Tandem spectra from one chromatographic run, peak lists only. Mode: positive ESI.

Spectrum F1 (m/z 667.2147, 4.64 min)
Big peaks (20-100%): 337.054 / 337.095 / 353.100 / 353.234 / 355.161
Mid-size peaks (5-20%): 139.111 / 227.033 / 242.183 / 247.014 / 291.140 / 295.184 / 311.170 / 333.168 / 338.111 / 343.225 / 345.076 / 351.167 / 351.215 / 355.122 / 361.135 / 365.237 / 369.165 / 369.193 / 370.216 / 499.316 / 534.339 / 659.441 / 665.378

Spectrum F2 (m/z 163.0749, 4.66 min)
Big peaks (20-100%): 105.035 / 163.077

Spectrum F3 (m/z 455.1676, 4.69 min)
Big peaks (20-100%): 233.078
Mid-size peaks (5-20%): 87.044 / 123.033 / 149.023 / 163.117 / 166.983 / 181.050 / 185.040 / 203.134 / 211.177 / 215.070 / 217.070 / 234.069 / 245.087 / 248.163 / 272.098 / 290.202 / 297.098 / 306.037 / 313.123 / 337.165 / 341.206 / 367.135 / 393.221 / 433.214 / 444.195 / 452.286 / 453.165

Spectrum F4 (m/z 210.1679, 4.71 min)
Big peaks (20-100%): 105.033 / 149.059
Mid-size peaks (5-20%): 93.066 / 99.081 / 104.046 / 105.011 / 106.035 / 123.119 / 141.090 / 155.108 / 203.065
Small peaks (0-5%): 150.027 / 150.811 / 153.117

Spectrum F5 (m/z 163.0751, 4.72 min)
Big peaks (20-100%): 105.034 / 163.072
Mid-size peaks (5-20%): 121.099 / 140.029
Small peaks (0-5%): 105.096

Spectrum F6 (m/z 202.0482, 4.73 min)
Big peaks (20-100%): 183.109 / 202.047
Mid-size peaks (5-20%): 100.978 / 183.137
Small peaks (0-5%): 129.094

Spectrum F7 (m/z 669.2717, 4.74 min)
Big peaks (20-100%): 169.102 / 549.220 / 609.239 / 669.262
Mid-size peaks (5-20%): 107.865 / 109.104 / 117.074 / 141.077 / 165.071 / 191.138 / 207.099 / 215.109 / 227.145 / 245.152 / 260.156 / 287.165 / 337.107 / 353.094 / 355.138 / 365.124 / 370.166 / 429.180 / 550.245 / 607.247 / 609.074 / 609.200 / 610.239 / 667.348

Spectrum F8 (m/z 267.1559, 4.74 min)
Big peaks (20-100%): 267.152
Mid-size peaks (5-20%): 119.049 / 165.079 / 166.098 / 176.147 / 185.110 / 247.088 / 249.128 / 251.208 / 261.059 / 265.137

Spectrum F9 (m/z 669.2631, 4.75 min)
Big peaks (20-100%): 169.100 / 365.117 / 549.228 / 609.248 / 669.269
Mid-size peaks (5-20%): 167.090 / 175.099 / 177.056 / 228.136 / 249.128 / 270.123 / 287.127 / 325.155 / 327.191 / 337.086 / 355.247 / 369.203 / 370.194 / 371.212 / 385.185 / 387.135 / 429.193 / 429.246 / 433.206 / 489.180 / 551.208 / 609.704 / 610.258

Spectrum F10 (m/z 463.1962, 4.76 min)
Big peaks (20-100%): 93.068 / 97.105 / 163.082 / 173.050 / 189.093 / 207.128 / 211.125 / 237.039 / 246.176 / 253.096 / 255.810 / 267.127 / 273.113 / 277.143 / 278.168 / 285.142 / 289.146 / 291.131 / 329.170 / 346.217 / 347.100 / 349.161 / 364.205 / 383.286 / 405.273 / 415.925 / 461.269 / 461.314

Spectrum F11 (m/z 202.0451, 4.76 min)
Big peaks (20-100%): 90.025 / 111.120 / 137.136 / 163.015 / 202.045
Mid-size peaks (5-20%): 141.054 / 178.961

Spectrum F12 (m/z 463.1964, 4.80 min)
Big peaks (20-100%): 463.193
Mid-size peaks (5-20%): 233.079 / 243.066 / 347.103
Small peaks (0-5%): 107.087 / 111.080 / 169.082 / 188.059 / 209.097 / 213.121 / 223.125 / 231.118 / 234.072 / 234.108 / 245.145 / 250.143 / 254.148 / 255.121 / 267.150 / 272.155 / 301.183 / 349.091 / 403.244 / 423.155 / 425.230 / 444.254 / 461.234 / 461.307

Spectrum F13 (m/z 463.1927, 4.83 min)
Big peaks (20-100%): 463.198
Mid-size peaks (5-20%): 105.032 / 189.113 / 197.144 / 229.051 / 233.129 / 243.070 / 245.030 / 254.159 / 269.142 / 276.200 / 291.113 / 318.832 / 327.650 / 341.128 / 367.171 / 461.215
Small peaks (0-5%): 127.111 / 161.115 / 193.114 / 205.078 / 227.055 / 235.133 / 255.043 / 269.048 / 345.171 / 443.268 / 461.319

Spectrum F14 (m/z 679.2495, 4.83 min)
Big peaks (20-100%): 337.101 / 365.134
Mid-size peaks (5-20%): 338.107 / 366.126 / 366.145
Small peaks (0-5%): 163.076 / 169.052 / 210.113 / 217.109 / 238.065 / 249.107 / 267.063 / 273.138 / 278.978 / 321.209 / 325.225 / 334.211 / 335.216 / 339.122 / 349.199 / 351.212 / 354.231 / 364.179 / 367.145 / 383.198 / 385.186 / 426.171 / 487.124

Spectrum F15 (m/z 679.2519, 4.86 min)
Big peaks (20-100%): 337.103 / 365.133
Mid-size peaks (5-20%): 335.219 / 366.137
Small peaks (0-5%): 105.068 / 123.033 / 157.113 / 220.997 / 223.089 / 227.086 / 231.102 / 287.125 / 288.157 / 316.250 / 336.218 / 337.032 / 339.107 / 347.196 / 356.190 / 363.130 / 367.131 / 368.112 / 435.269 / 508.324 / 621.253 / 677.297 / 677.387 / 677.428

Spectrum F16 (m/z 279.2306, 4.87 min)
Big peaks (20-100%): 95.086 / 149.127 / 183.088 / 195.142 / 216.147 / 243.219 / 279.227
Mid-size peaks (5-20%): 99.074 / 121.100 / 125.051 / 137.135 / 139.109 / 151.111 / 153.125 / 163.148 / 167.138 / 173.046 / 173.128 / 179.144 / 190.079 / 191.134 / 201.162 / 209.152 / 211.090 / 232.132 / 243.175 / 261.221 / 277.226

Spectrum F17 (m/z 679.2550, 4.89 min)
Big peaks (20-100%): 337.104 / 365.137 / 366.138
Mid-size peaks (5-20%): 338.098 / 367.129
Small peaks (0-5%): 106.026 / 123.044 / 133.091 / 150.129 / 163.070 / 167.071 / 221.142 / 261.111 / 319.195 / 330.181 / 336.226 / 337.026 / 337.232 / 346.188 / 354.172 / 364.992 / 365.033 / 378.210 / 399.112 / 469.239 / 486.100 / 521.293 / 677.434

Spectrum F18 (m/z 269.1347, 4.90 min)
Big peaks (20-100%): 105.014 / 108.087 / 109.100 / 113.015 / 127.112 / 149.040 / 153.165 / 164.079 / 171.096 / 177.127 / 179.146 / 185.061 / 187.109 / 207.193 / 211.065 / 213.034 / 217.078 / 239.094 / 251.145 / 251.174 / 251.194

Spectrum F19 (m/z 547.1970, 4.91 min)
Big peaks (20-100%): 337.066 / 337.104
Mid-size peaks (5-20%): 132.109 / 167.135 / 233.077 / 261.131 / 338.098 / 349.204 / 389.170 / 416.175 / 545.323 / 545.358
Small peaks (0-5%): 121.102 / 149.055 / 228.128 / 233.039 / 255.174 / 267.111 / 267.144 / 307.149 / 319.191 / 336.174 / 381.263 / 384.250 / 407.025 / 421.269 / 475.361 / 544.327

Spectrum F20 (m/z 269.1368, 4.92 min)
Big peaks (20-100%): 85.063 / 91.047 / 93.067 / 95.091 / 108.043 / 109.064 / 111.009 / 131.065 / 161.112 / 169.054 / 177.130 / 195.134 / 207.169 / 222.148 / 222.172 / 233.145 / 251.156 / 251.192 / 252.192 / 259.072
Mid-size peaks (5-20%): 136.113

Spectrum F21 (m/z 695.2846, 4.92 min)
Big peaks (20-100%): 635.281 / 695.286
Mid-size peaks (5-20%): 135.070 / 141.076 / 169.089 / 171.115 / 175.103 / 199.102 / 211.112 / 253.160 / 257.016 / 266.202 / 318.212 / 337.103 / 351.199 / 365.108 / 366.136 / 379.173 / 379.199 / 411.346 / 541.189 / 575.254 / 576.248 / 604.320 / 635.185 / 635.223 / 679.444 / 693.396

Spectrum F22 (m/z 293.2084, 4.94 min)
Big peaks (20-100%): 86.099 / 91.043 / 93.059 / 119.091 / 121.096 / 147.119 / 151.104 / 159.091 / 159.116 / 160.101 / 163.066 / 163.110 / 164.114 / 175.097 / 177.123 / 191.144 / 195.109 / 195.141 / 209.108 / 229.159 / 231.208 / 257.169 / 275.175 / 275.202 / 275.297 / 276.198 / 277.216 / 291.187

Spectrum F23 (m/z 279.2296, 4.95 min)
Big peaks (20-100%): 91.040 / 95.049 / 97.091 / 119.055 / 125.066 / 127.063 / 149.130 / 165.132 / 169.057 / 175.148 / 177.119 / 185.046 / 185.117 / 209.119 / 219.205 / 237.117 / 243.211 / 260.214 / 261.178 / 261.212 / 263.197 / 263.233
Mid-size peaks (5-20%): 103.059

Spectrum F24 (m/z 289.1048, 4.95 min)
Big peaks (20-100%): 89.074 / 97.025 / 99.079 / 101.043 / 106.082 / 130.055 / 159.026 / 167.107 / 173.169 / 175.081 / 235.211 / 235.869 / 267.016 / 270.277 / 271.041 / 271.100 / 271.195 / 273.152 / 283.025 / 285.062 / 287.169
Mid-size peaks (5-20%): 113.087

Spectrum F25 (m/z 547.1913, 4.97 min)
Big peaks (20-100%): 337.103 / 338.110
Mid-size peaks (5-20%): 128.072 / 149.064 / 233.073 / 274.191 / 335.169 / 337.032 / 339.104 / 350.174 / 371.206 / 508.365 / 527.231 / 545.253 / 545.302 / 545.344
Small peaks (0-5%): 109.063 / 193.093 / 215.016 / 234.080 / 295.191 / 302.216 / 351.164 / 363.096 / 365.185 / 375.240 / 382.219 / 530.334

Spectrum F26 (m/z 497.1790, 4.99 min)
Big peaks (20-100%): 233.079 / 261.102 / 337.098 / 497.172
Mid-size peaks (5-20%): 105.065 / 125.102 / 127.090 / 149.128 / 163.084 / 183.103 / 189.120 / 212.074 / 222.116 / 243.171 / 259.164 / 263.164 / 267.094 / 267.142 / 277.070 / 285.126 / 336.231 / 381.094 / 425.295 / 463.357 / 476.817 / 477.276 / 482.370 / 495.159

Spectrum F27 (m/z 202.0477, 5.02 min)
Big peaks (20-100%): 177.943 / 202.048
Mid-size peaks (5-20%): 95.083 / 95.887 / 115.974 / 147.084

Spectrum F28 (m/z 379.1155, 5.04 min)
Big peaks (20-100%): 105.028 / 150.130 / 179.040 / 193.087 / 197.014 / 201.146 / 204.095 / 215.183 / 235.092 / 236.136 / 250.990 / 258.089 / 263.150 / 275.159 / 277.142 / 281.113 / 281.149 / 295.229 / 311.105 / 313.093 / 313.126 / 327.237 / 331.162 / 333.238 / 339.205 / 350.176 / 377.224 / 377.277

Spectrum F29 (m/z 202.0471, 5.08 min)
Big peaks (20-100%): 155.979 / 202.051
Mid-size peaks (5-20%): 93.054
Small peaks (0-5%): 178.036

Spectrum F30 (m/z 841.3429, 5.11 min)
Big peaks (20-100%): 841.345
Mid-size peaks (5-20%): 105.065 / 157.105 / 177.088 / 183.113 / 238.119 / 261.069 / 261.161 / 263.161 / 309.151 / 367.163 / 529.344 / 661.290 / 700.321 / 721.309 / 723.329 / 755.342 / 762.333 / 781.236 / 781.320 / 782.339 / 799.005 / 804.330 / 838.404
Small peaks (0-5%): 199.069 / 401.211 / 481.215 / 782.228

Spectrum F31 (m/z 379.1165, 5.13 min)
Big peaks (20-100%): 85.057 / 115.078 / 161.139 / 172.036 / 175.144 / 177.169 / 179.109 / 183.045 / 191.072 / 193.054 / 195.129 / 217.093 / 217.196 / 219.135 / 233.135 / 237.043 / 241.088 / 263.127 / 275.232 / 293.199 / 297.158 / 313.193 / 321.126 / 331.217 / 345.143 / 359.198 / 363.255 / 377.274

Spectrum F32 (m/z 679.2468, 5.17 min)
Big peaks (20-100%): 337.100 / 338.105 / 365.134
Mid-size peaks (5-20%): 335.215 / 335.254 / 337.054 / 366.130
Small peaks (0-5%): 133.069 / 163.077 / 213.014 / 243.051 / 243.074 / 325.201 / 334.219 / 339.102 / 341.180 / 353.073 / 354.283 / 357.237 / 363.204 / 364.206 / 365.034 / 366.201 / 439.178 / 543.211 / 551.177 / 584.205 / 677.408

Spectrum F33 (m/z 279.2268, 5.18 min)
Big peaks (20-100%): 261.189 / 279.228
Mid-size peaks (5-20%): 95.081 / 96.090 / 97.101 / 100.077 / 115.071 / 123.075 / 133.104 / 165.127 / 177.125 / 179.143 / 187.126 / 193.116 / 215.178 / 223.105 / 233.130 / 261.220 / 262.165 / 263.137 / 277.205

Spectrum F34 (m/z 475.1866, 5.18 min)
Big peaks (20-100%): 105.039 / 149.027 / 163.073
Mid-size peaks (5-20%): 160.993 / 163.104 / 164.044 / 177.167 / 181.050 / 188.155 / 195.100 / 212.994 / 229.147 / 234.096 / 237.079 / 237.121 / 239.184 / 267.115 / 281.186 / 283.083 / 295.121 / 309.156 / 333.186 / 356.152 / 373.164 / 430.278 / 437.335 / 473.270 / 475.186

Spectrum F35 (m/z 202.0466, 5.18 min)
Big peaks (20-100%): 155.984 / 185.026

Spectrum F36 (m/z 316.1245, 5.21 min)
Big peaks (20-100%): 149.060 / 279.229
Mid-size peaks (5-20%): 105.035 / 149.020 / 150.066 / 280.235
Small peaks (0-5%): 93.068 / 95.085 / 113.100 / 145.101 / 151.149 / 163.104 / 163.151 / 165.115 / 173.111 / 174.973 / 180.147 / 181.125 / 187.133 / 199.085 / 209.157 / 223.167 / 235.213 / 243.201 / 261.213 / 296.235 / 297.242 / 314.158

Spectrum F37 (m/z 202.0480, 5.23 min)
Big peaks (20-100%): 162.105 / 174.054 / 183.101 / 183.130 / 202.048

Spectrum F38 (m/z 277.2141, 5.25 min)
Big peaks (20-100%): 277.213
Mid-size peaks (5-20%): 95.054 / 107.090 / 109.072 / 139.106 / 161.127 / 163.115 / 177.126 / 183.122 / 233.102 / 259.203 / 261.230
Small peaks (0-5%): 91.045 / 111.084 / 121.103 / 127.098 / 147.082 / 149.096 / 171.118 / 175.106 / 176.135 / 215.026 / 219.221 / 221.160 / 231.163 / 243.211 / 249.206 / 250.230

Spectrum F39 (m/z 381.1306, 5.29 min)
Big peaks (20-100%): 381.126
Mid-size peaks (5-20%): 139.109 / 161.094 / 168.136 / 319.157
Small peaks (0-5%): 149.056 / 149.097 / 153.095 / 165.092 / 169.960 / 184.179 / 195.137 / 198.070 / 199.062 / 211.097 / 222.105 / 240.175 / 243.100 / 257.155 / 271.934 / 275.278 / 292.172 / 335.169 / 338.246 / 361.241 / 371.209 / 379.121 / 379.194

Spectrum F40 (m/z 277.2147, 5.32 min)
Big peaks (20-100%): 277.213
Mid-size peaks (5-20%): 77.941 / 91.059 / 99.085 / 109.090 / 121.104 / 122.074 / 123.116 / 139.075 / 145.102 / 147.117 / 161.135 / 163.153 / 165.123 / 173.132 / 180.150 / 192.132 / 193.096 / 194.125 / 201.090 / 220.168 / 235.157 / 242.207 / 243.216 / 248.207 / 255.116 / 259.184 / 272.722

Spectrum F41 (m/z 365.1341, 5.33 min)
Big peaks (20-100%): 365.130
Mid-size peaks (5-20%): 363.225
Small peaks (0-5%): 95.048 / 97.068 / 99.084 / 105.023 / 113.099 / 131.075 / 139.121 / 160.995 / 163.084 / 164.079 / 173.116 / 179.039 / 185.138 / 199.177 / 201.111 / 214.996 / 224.066 / 230.073 / 231.145 / 252.135 / 264.170 / 307.223 / 329.276 / 339.219 / 348.219 / 363.111

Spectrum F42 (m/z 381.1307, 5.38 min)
Big peaks (20-100%): 171.112 / 379.119 / 381.126
Mid-size peaks (5-20%): 149.094 / 149.135 / 152.113 / 159.113 / 163.068 / 177.006 / 201.151 / 223.076 / 223.145 / 243.106 / 258.052 / 263.074 / 267.131 / 275.184 / 279.192 / 281.145 / 313.092 / 328.224 / 345.270 / 361.231 / 362.230 / 365.222 / 379.047 / 379.209 / 379.291

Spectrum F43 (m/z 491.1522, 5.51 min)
Big peaks (20-100%): 105.034 / 110.105 / 149.058 / 197.004 / 285.061 / 334.099 / 371.079 / 389.093 / 475.103 / 489.267
Mid-size peaks (5-20%): 99.049 / 120.083 / 125.097 / 160.985 / 165.128 / 181.003 / 181.119 / 215.019 / 222.060 / 249.041 / 249.183 / 261.178 / 266.211 / 305.105 / 310.142 / 328.021 / 334.061 / 473.338

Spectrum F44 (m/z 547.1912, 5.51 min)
Big peaks (20-100%): 337.106
Mid-size peaks (5-20%): 233.079 / 338.109 / 545.326
Small peaks (0-5%): 91.036 / 111.081 / 127.112 / 181.166 / 191.076 / 193.108 / 209.146 / 217.121 / 231.103 / 233.031 / 240.109 / 247.127 / 248.091 / 272.206 / 273.104 / 283.166 / 285.182 / 300.146 / 327.187 / 371.082 / 413.256 / 431.265 / 509.258 / 509.342

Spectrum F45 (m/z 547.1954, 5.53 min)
Big peaks (20-100%): 337.105 / 338.107
Mid-size peaks (5-20%): 233.070 / 489.301 / 545.319 / 545.357
Small peaks (0-5%): 131.075 / 163.112 / 173.092 / 187.137 / 213.166 / 221.120 / 230.078 / 231.041 / 235.076 / 245.042 / 262.116 / 285.067 / 297.144 / 301.157 / 337.868 / 338.063 / 339.109 / 354.291 / 407.239 / 431.245 / 431.284 / 545.234

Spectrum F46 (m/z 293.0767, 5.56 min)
Big peaks (20-100%): 293.078
Mid-size peaks (5-20%): 97.071 / 127.062 / 135.108 / 152.093 / 153.129 / 179.003 / 187.100 / 192.119 / 197.002 / 205.106 / 217.198 / 219.121 / 247.186 / 268.060 / 270.015 / 275.162 / 277.217
Small peaks (0-5%): 149.070 / 221.103 / 233.174 / 259.188

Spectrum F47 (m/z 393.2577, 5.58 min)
Big peaks (20-100%): 109.105 / 110.072 / 303.240 / 337.114 / 353.105 / 393.262
Mid-size peaks (5-20%): 149.055 / 156.072 / 163.073 / 201.122 / 215.135 / 233.069 / 233.201 / 255.176 / 269.263 / 279.059 / 283.282 / 299.233 / 316.164 / 327.236 / 331.270 / 336.962 / 340.984 / 356.259 / 357.286 / 359.266 / 381.756 / 391.228

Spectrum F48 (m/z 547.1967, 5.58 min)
Big peaks (20-100%): 233.077 / 337.107 / 338.104
Mid-size peaks (5-20%): 339.249 / 545.299 / 545.338
Small peaks (0-5%): 93.071 / 109.105 / 125.094 / 133.091 / 152.119 / 173.126 / 179.059 / 182.134 / 217.149 / 224.139 / 234.082 / 266.188 / 269.135 / 337.011 / 338.059 / 339.123 / 339.225 / 340.258 / 356.265 / 373.211 / 387.241 / 430.274

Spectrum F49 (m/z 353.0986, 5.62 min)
Big peaks (20-100%): 233.078 / 335.281 / 351.252 / 353.094
Mid-size peaks (5-20%): 91.054 / 133.089 / 137.134 / 139.073 / 164.998 / 173.122 / 177.109 / 183.098 / 199.007 / 205.014 / 229.075 / 233.187 / 234.076 / 243.210 / 261.228 / 277.206 / 279.224 / 313.141 / 313.174 / 317.214 / 331.178 / 335.202 / 351.115 / 351.176

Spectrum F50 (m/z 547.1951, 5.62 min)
Big peaks (20-100%): 233.075 / 337.104 / 338.108
Mid-size peaks (5-20%): 233.107 / 338.061 / 545.166 / 545.317 / 545.349
Small peaks (0-5%): 97.058 / 105.035 / 169.116 / 213.111 / 232.745 / 234.083 / 237.073 / 247.074 / 267.134 / 293.208 / 303.220 / 311.176 / 335.193 / 336.999 / 349.133 / 351.239 / 376.251 / 383.219 / 401.227 / 423.299

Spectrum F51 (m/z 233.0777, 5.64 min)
Big peaks (20-100%): 233.075
Mid-size peaks (5-20%): 105.017

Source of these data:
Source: Homo sapiens
Mass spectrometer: maXis
Extract: 80% methanol
Method: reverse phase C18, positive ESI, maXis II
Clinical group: deceased
Treatment: decomposition of donor body outdoors
Material: skin swab
Title: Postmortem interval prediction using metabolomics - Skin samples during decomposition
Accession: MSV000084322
